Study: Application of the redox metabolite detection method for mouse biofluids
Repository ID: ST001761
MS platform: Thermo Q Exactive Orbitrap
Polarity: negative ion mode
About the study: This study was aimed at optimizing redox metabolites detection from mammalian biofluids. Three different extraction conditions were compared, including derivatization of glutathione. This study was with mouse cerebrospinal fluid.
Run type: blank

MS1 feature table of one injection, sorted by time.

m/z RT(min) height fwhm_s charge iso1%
73.030 19.42 7.1e4 65 - -
94.994 19.47 3.7e5 11 - -
168.084 19.47 9.1e4 63 - -
114.937 19.47 8.5e4 11 - -
95.981 19.47 7.8e4 17 - -
121.030 19.52 3.3e5 11 - -
115.077 19.52 3.3e5 11 - -
135.946 19.52 1.7e5 32 - -
80.966 19.52 9.6e4 33 - -
88.005 19.52 6.6e4 45 - -
166.056 19.52 6.1e4 30 - -
96.978 19.52 4.8e4 8 - -
93.019 19.52 2.9e4 20 - -
100.986 19.54 1.8e5 8 - -
128.037 19.54 1.5e5 17 - -
87.046 19.54 1.2e5 12 - -
120.973 19.54 1.2e5 21 - -
115.077 19.59 3.1e5 8 - -
121.030 19.62 2.9e5 5 - -
114.937 19.62 8.9e4 8 - -
96.978 19.62 4.9e4 8 - -
87.046 19.64 1.4e5 15 - -
144.113 19.64 6.9e4 35 - -
76.971 19.67 1.1e5 8 - -
239.142 19.67 4.3e4 54 - -
115.077 19.69 3.3e5 6 - -
100.986 19.69 2.0e5 9 - -
128.036 19.69 1.3e5 9 - -
135.972 19.72 2.6e5 15 - -
90.972 19.72 1.7e5 9 - -
121.031 19.74 3.2e5 9 - -
165.043 19.77 2.5e5 41 1 7
89.025 19.77 2.1e5 6 - -
129.093 19.77 1.5e5 15 - -
128.037 19.77 1.4e5 9 - -
115.041 19.77 1.2e5 54 - -
151.041 19.77 1.2e5 21 - -
93.035 19.77 1.0e5 15 - -
80.966 19.77 1.0e5 21 - -
122.969 19.77 9.8e4 32 - -
102.057 19.77 7.6e4 84 - -
93.020 19.77 3.2e4 6 - -
171.141 19.79 3.2e5 39 - -
101.062 19.79 1.3e5 8 - -
128.998 19.79 1.3e5 91 - -
96.978 19.79 4.6e4 8 - -
166.042 19.79 3.3e4 26 - -
145.125 19.79 3.0e4 27 - -
154.949 19.84 8.3e4 29 - -
74.994 19.84 4.0e4 57 - -
115.078 19.87 3.3e5 5 - -
165.042 19.87 2.2e5 23 - -
100.986 19.87 2.1e5 14 - -
90.972 19.87 1.8e5 12 - -
156.945 19.89 1.5e5 30 - -
254.921 19.89 1.5e5 264 - -
129.057 19.89 8.7e4 29 - -
187.099 19.89 3.0e4 30 - -
93.020 19.89 2.9e4 14 - -
170.999 19.92 2.9e4 63 - -
89.025 19.94 2.1e5 12 - -
128.036 19.94 1.3e5 11 - -
120.973 19.94 1.1e5 20 - -
95.981 19.94 8.4e4 39 - -
94.994 19.97 3.9e5 9 - -
165.021 19.97 2.3e5 65 - -
135.031 19.97 2.0e5 12 - -
101.062 19.97 1.4e5 14 - -
114.937 19.97 8.6e4 14 - -
129.093 19.99 1.4e5 14 - -
87.046 19.99 1.3e5 11 - -
222.917 19.99 1.2e5 80 - -
135.972 20.02 2.3e5 11 - -
122.968 20.02 1.1e5 14 - -
237.127 20.04 8.8e4 81 1 16
188.941 20.04 1.3e5 347 - -
166.056 20.04 6.0e4 27 - -
93.035 20.07 1.1e5 24 - -
176.943 20.07 3.1e4 45 - -
101.062 20.09 1.3e5 14 - -
120.973 20.09 1.2e5 56 - -
80.966 20.09 1.0e5 11 - -
105.020 20.09 8.1e4 11 - -
135.972 20.12 2.2e5 11 - -
180.960 20.12 5.5e4 178 - -
169.125 20.12 3.1e4 17 - -
121.031 20.14 3.0e5 9 - -
200.959 20.14 3.9e4 39 - -
94.994 20.17 3.6e5 6 - -
115.078 20.17 3.2e5 8 - -
115.041 20.17 1.1e5 11 - -
144.977 20.17 3.0e4 35 - -
135.031 20.19 2.2e5 8 1 6
162.962 20.19 1.6e5 47 - -
206.952 20.19 1.1e5 56 - -
129.057 20.19 7.6e4 21 - -
184.970 20.19 5.7e4 81 - -
93.020 20.19 3.3e4 9 - -
354.891 20.25 4.4e4 6 - -
328.890 20.25 4.3e4 5 - -
250.153 20.25 4.2e4 5 - -
121.031 20.27 3.0e5 11 - -
129.093 20.27 1.5e5 42 - -
115.078 20.30 3.2e5 9 - -
90.973 20.30 1.4e5 6 - -
93.035 20.30 1.0e5 32 - -
73.030 20.30 8.2e4 45 - -
232.926 20.30 7.1e4 6 - -
135.972 20.32 2.0e5 35 - -
87.045 20.32 1.3e5 32 - -
94.993 20.35 4.0e5 6 - -
100.986 20.35 2.5e5 8 - -
114.937 20.35 7.9e4 20 - -
172.971 20.37 1.3e5 29 - -
220.148 20.37 3.5e4 7 - -
171.139 20.40 3.0e5 29 - -
135.030 20.40 2.4e5 21 - -
117.020 20.40 1.3e5 60 - -
115.076 20.42 3.2e5 9 - -
89.025 20.42 2.1e5 32 - -
115.041 20.42 1.2e5 17 - -
128.036 20.45 1.4e5 42 - -
76.970 20.45 1.2e5 35 - -
94.993 20.47 4.0e5 9 - -
199.171 20.47 2.7e5 29 - -
114.936 20.50 7.4e4 12 - -
121.030 20.52 3.1e5 23 - -
156.943 20.52 1.5e5 29 - -
129.056 20.52 7.9e4 35 - -
165.041 20.55 2.6e5 29 - -
122.968 20.55 1.7e5 38 - -
105.020 20.55 9.0e4 32 - -
80.966 20.62 9.8e4 32 - -
94.993 20.65 3.5e5 5 - -
188.940 20.67 1.9e5 29 - -
206.950 20.67 1.6e5 29 - -
90.972 20.67 1.4e5 17 - -
100.986 20.72 3.3e5 21 - -
114.936 20.72 9.1e4 11 - -
100.986 20.87 4.0e5 6 - -
89.025 20.87 1.9e5 11 - -
128.036 20.87 1.3e5 14 - -
114.936 20.87 6.8e4 6 - -
94.993 20.90 3.7e5 14 - -
101.061 20.90 1.3e5 14 - -
105.020 20.92 7.9e4 14 - -
